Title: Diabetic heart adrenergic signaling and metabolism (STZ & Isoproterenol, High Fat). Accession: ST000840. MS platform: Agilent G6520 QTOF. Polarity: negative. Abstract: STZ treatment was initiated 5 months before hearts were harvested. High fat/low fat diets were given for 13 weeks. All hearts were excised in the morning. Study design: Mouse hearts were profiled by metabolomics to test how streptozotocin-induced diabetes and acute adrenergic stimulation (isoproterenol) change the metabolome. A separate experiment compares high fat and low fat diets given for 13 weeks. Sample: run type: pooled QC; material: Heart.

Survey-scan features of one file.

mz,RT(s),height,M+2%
842.553,557,1.5e3,-
727.947,557,9.6e2,-
938.974,557,8.5e2,-
461.023,558,2.5e3,-
624.935,558,2.2e3,-
769.929,558,2.1e3,-
214.136,558,2.0e3,-
376.955,558,8.6e2,-
1063.915,558,8.4e2,-
536.489,558,8.4e2,-
699.455,559,3.3e3,-
477.942,559,2.8e3,-
916.925,559,1.6e3,-
1179.509,559,1.5e3,41
771.929,559,1.4e3,-
880.021,559,1.4e3,-
129.038,559,1.4e3,-
723.494,559,8.3e2,-
750.514,559,8.2e2,-
328.951,560,4.5e3,-
643.990,560,3.5e3,52
622.938,560,3.5e3,-
733.025,560,3.2e3,28
790.983,560,1.8e3,-
573.469,560,1.6e3,-
812.036,560,1.6e3,-
286.091,560,1.3e3,-
848.940,560,9.5e2,-
682.891,560,9.4e2,-
819.535,560,8.6e2,-
680.896,560,8.5e2,-
468.068,561,2.1e3,-
386.907,561,1.5e3,-
629.070,561,1.5e3,-
308.024,561,1.4e3,-
535.898,561,1.3e3,-
533.900,561,1.2e3,-
901.071,561,1.0e3,-
922.131,561,9.8e2,-
360.227,561,9.6e2,-
636.116,561,8.2e2,-
665.044,562,3.8e3,53
330.952,562,2.5e3,-
754.079,562,2.2e3,-
937.979,562,1.8e3,-
556.953,562,1.6e3,-
498.009,562,1.1e3,-
615.056,562,9.8e2,-
227.190,562,9.3e2,-
843.557,562,8.8e2,-
442.120,562,8.4e2,-
572.463,563,3.9e3,42
321.073,563,3.7e3,-
175.079,563,1.8e3,-
833.093,563,1.6e3,-
701.947,563,1.2e3,-
703.945,563,1.1e3,-
388.906,563,1.0e3,-
801.541,563,1.0e3,-
198.019,563,8.5e2,-
518.979,563,8.3e2,-
253.207,563,8.3e2,-
482.077,564,4.3e3,-
650.124,564,1.8e3,-
723.001,564,1.7e3,-
869.993,564,1.3e3,-
814.033,564,1.0e3,-
775.134,565,2.3e3,-
132.079,565,2.0e3,-
554.954,565,1.9e3,-
629.116,565,1.3e3,-
343.117,565,1.0e3,-
67.027,565,9.9e2,-
315.030,565,9.8e2,-
1001.143,565,8.8e2,-
285.089,565,8.4e2,-
854.145,566,1.5e3,-
724.999,566,1.3e3,-
891.048,566,1.1e3,-
893.048,566,8.6e2,-
856.140,566,8.6e2,-
144.057,566,8.4e2,-
234.034,566,8.4e2,-
407.961,567,3.4e3,-
520.049,567,3.0e3,-
129.037,567,1.8e3,-
169.012,567,1.7e3,-
329.074,567,1.5e3,-
519.065,567,1.5e3,-
400.084,567,1.3e3,-
483.080,567,1.2e3,-
687.092,567,1.2e3,-
274.164,567,9.6e2,-
149.026,567,9.4e2,-
686.098,568,3.8e3,-
232.037,568,2.3e3,-
395.079,568,2.0e3,-
600.477,568,1.9e3,-
701.454,568,1.6e3,-
796.185,568,1.4e3,-
510.176,568,1.3e3,-
1066.024,568,9.9e2,-
465.918,568,9.6e2,-
336.085,569,2.5e3,-
1054.573,569,2.1e3,-
688.095,569,1.8e3,-
671.177,569,1.6e3,-
489.120,569,1.3e3,-
542.031,569,1.0e3,-
649.201,570,3.3e3,-
482.145,570,3.2e3,-
409.959,570,2.1e3,-
547.084,570,1.8e3,-
744.056,570,1.7e3,95
765.110,570,1.4e3,-
912.101,570,1.2e3,-
374.053,570,1.2e3,-
650.191,570,1.1e3,-
835.092,570,9.9e2,-
802.012,570,9.0e2,-
818.176,570,8.3e2,-
429.016,571,4.4e3,-
576.010,571,3.1e3,-
707.153,571,3.0e3,42
597.063,571,2.9e3,-
561.087,571,2.7e3,-
578.006,571,2.2e3,-
282.241,571,1.5e3,-
364.109,571,1.4e3,-
504.123,571,1.3e3,-
262.969,571,1.3e3,-
771.492,571,9.5e2,-
467.916,571,9.3e2,-
914.099,571,9.0e2,-
568.133,571,8.8e2,-
804.012,571,8.6e2,-
1053.571,572,3.0e3,-
599.061,572,2.1e3,-
486.972,572,1.3e3,-
767.105,572,1.3e3,-
655.021,572,1.1e3,-
172.055,572,1.1e3,-
875.205,572,8.7e2,-
598.477,573,4.3e3,-
504.057,573,1.7e3,-
657.015,573,1.5e3,-
708.078,573,1.4e3,-
729.134,573,1.2e3,-
619.042,573,1.2e3,-
183.008,573,1.2e3,-
635.963,573,1.2e3,-
429.105,573,1.1e3,-
633.964,573,1.0e3,-
913.540,573,8.5e2,-
540.034,574,2.1e3,-
656.555,574,1.6e3,55
563.084,574,1.4e3,-
488.970,574,1.4e3,-
126.987,574,1.0e3,-
693.159,574,8.7e2,-
285.003,574,8.6e2,-
542.100,574,8.5e2,-
204.015,575,3.3e3,-
431.010,575,2.9e3,-
525.112,575,2.7e3,-
271.988,575,1.3e3,-
621.045,575,1.1e3,-
415.021,576,2.9e3,-
260.969,576,2.0e3,-
196.062,576,1.6e3,-
583.068,576,1.4e3,-
266.982,576,1.2e3,-
309.055,576,1.2e3,-
597.991,576,1.2e3,-
1111.529,576,1.1e3,-
417.019,576,1.1e3,-
1159.962,576,9.0e2,-
758.277,576,8.9e2,-
371.986,577,2.4e3,-
150.011,577,1.8e3,-
450.996,577,1.8e3,-
354.019,577,1.7e3,-
452.997,577,1.5e3,-
472.978,577,1.3e3,-
562.015,577,1.0e3,-
777.527,577,8.4e2,-
312.989,578,3.4e3,-
397.056,578,2.6e3,-
520.989,578,1.3e3,-
512.969,578,8.3e2,-
499.001,578,8.2e2,-
463.027,579,1.8e3,-
289.037,579,1.4e3,-
411.973,579,1.3e3,-
547.090,579,1.1e3,-
336.008,579,9.4e2,-
455.012,580,1.7e3,-
204.053,580,1.6e3,-
520.981,580,1.3e3,-
306.991,580,8.9e2,-
